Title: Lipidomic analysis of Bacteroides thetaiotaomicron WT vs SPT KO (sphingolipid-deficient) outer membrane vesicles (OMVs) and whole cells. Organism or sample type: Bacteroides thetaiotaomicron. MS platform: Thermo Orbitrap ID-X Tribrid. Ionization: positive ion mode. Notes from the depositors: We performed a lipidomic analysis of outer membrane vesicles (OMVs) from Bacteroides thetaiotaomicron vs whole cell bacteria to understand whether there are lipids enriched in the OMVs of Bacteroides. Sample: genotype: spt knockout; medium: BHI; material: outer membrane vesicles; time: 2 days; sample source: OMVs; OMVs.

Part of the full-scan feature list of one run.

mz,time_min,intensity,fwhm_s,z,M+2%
534.364,3.88,8.4e4,2,-,-
208.953,3.88,8.2e4,2,-,-
578.390,3.88,8.0e4,2,-,-
361.154,3.88,7.7e4,2,-,-
867.075,3.88,6.2e4,2,-,-
660.490,3.88,5.7e4,4,-,-
210.950,3.88,5.2e4,3,-,-
582.829,3.88,5.2e4,2,-,-
528.856,3.88,5.1e4,2,-,-
499.164,3.88,5.1e4,4,-,-
516.838,3.88,5.1e4,2,-,-
449.912,3.89,2.9e5,2,-,-
468.844,3.89,1.8e5,2,-,-
470.841,3.89,1.4e5,3,-,-
374.363,3.89,1.0e5,2,-,-
890.740,3.89,9.9e4,2,-,-
514.841,3.89,9.1e4,2,-,-
460.859,3.89,8.1e4,2,-,-
466.847,3.89,6.6e4,2,-,-
622.416,3.89,6.4e4,2,-,-
869.072,3.89,5.2e4,2,-,-
376.306,3.90,3.2e5,2,1,-
241.216,3.90,1.1e5,2,-,-
539.246,3.90,1.4e5,2,1,-
534.291,3.90,1.3e5,3,1,-
234.162,3.90,5.5e4,2,-,-
257.175,3.91,1.5e5,4,1,-
338.267,3.91,8.2e4,3,-,-
268.263,3.92,3.0e5,2,1,-
378.322,3.92,2.6e5,2,1,-
636.305,3.92,1.6e5,2,2,-
296.222,3.92,1.5e5,2,1,-
688.485,3.92,9.6e4,4,1,-
732.511,3.92,8.1e4,2,1,-
279.157,3.92,7.8e4,4,-,-
301.178,3.92,6.3e4,2,-,-
300.326,3.92,5.9e4,3,-,-
238.217,3.92,5.6e4,2,-,-
287.201,3.92,5.0e4,2,-,-
600.432,3.92,8.3e4,4,1,-
225.149,3.92,6.0e4,4,-,-
285.206,3.92,5.2e4,4,-,-
391.165,3.93,2.1e5,2,1,-
313.120,3.93,9.3e4,2,-,-
386.209,3.93,6.1e4,2,-,-
324.251,3.93,5.6e4,2,-,-
414.228,3.93,5.5e4,2,1,-
600.295,3.93,5.4e4,2,2,-
496.348,3.93,4.7e4,2,-,-
336.251,3.94,1.1e5,2,-,-
443.183,3.94,1.0e5,2,-,-
239.164,3.94,8.0e4,4,-,-
465.165,3.94,6.8e4,2,-,-
308.220,3.94,5.9e4,2,-,-
423.258,3.94,1.1e5,2,-,-
227.248,3.94,7.9e4,2,-,-
289.177,3.94,5.6e4,4,-,-
279.193,3.94,5.2e4,3,-,-
277.180,3.95,3.4e5,2,1,-
291.195,3.95,2.3e5,2,1,-
271.227,3.95,1.4e5,2,-,-
594.161,3.95,7.3e4,2,-,-
251.248,3.95,7.0e4,2,-,-
497.236,3.95,6.7e4,3,-,-
369.261,3.95,6.5e4,2,-,-
415.188,3.95,6.1e4,2,-,-
437.171,3.95,5.9e4,2,-,-
679.323,3.96,1.5e5,2,2,-
395.241,3.96,1.1e5,5,-,-
367.246,3.96,1.3e5,3,1,-
492.281,3.96,1.1e5,3,1,-
341.094,3.96,8.3e4,2,-,-
413.288,3.97,2.9e5,2,1,-
314.305,3.97,2.7e5,4,1,-
332.892,3.97,1.6e5,13,-,-
326.305,3.97,1.1e5,3,-,-
366.285,3.97,9.2e4,2,-,-
297.204,3.97,7.4e4,2,-,-
419.316,3.97,7.3e4,6,-,-
1024.496,3.97,6.2e4,2,-,-
297.242,3.97,6.1e4,6,-,-
225.221,3.97,5.5e4,4,-,-
880.453,3.97,5.4e4,2,-,-
350.254,3.97,4.8e4,2,-,-
360.923,3.97,4.8e4,4,-,-
407.183,3.98,2.0e5,2,1,-
414.895,3.98,1.7e5,13,-,-
259.165,3.98,1.6e5,2,-,-
468.867,3.98,1.6e5,13,-,-
293.209,3.98,1.5e5,3,-,-
305.220,3.98,1.1e5,4,-,-
324.893,3.98,1.1e5,12,-,-
284.295,3.98,1.1e5,2,-,-
343.173,3.98,9.5e4,8,-,-
643.312,3.98,9.0e4,2,2,-
760.505,3.98,8.7e4,2,-,-
474.884,3.98,8.1e4,14,-,-
335.125,3.98,7.7e4,2,-,-
441.298,3.98,7.6e4,23,-,-
718.531,3.98,6.8e4,3,-,-
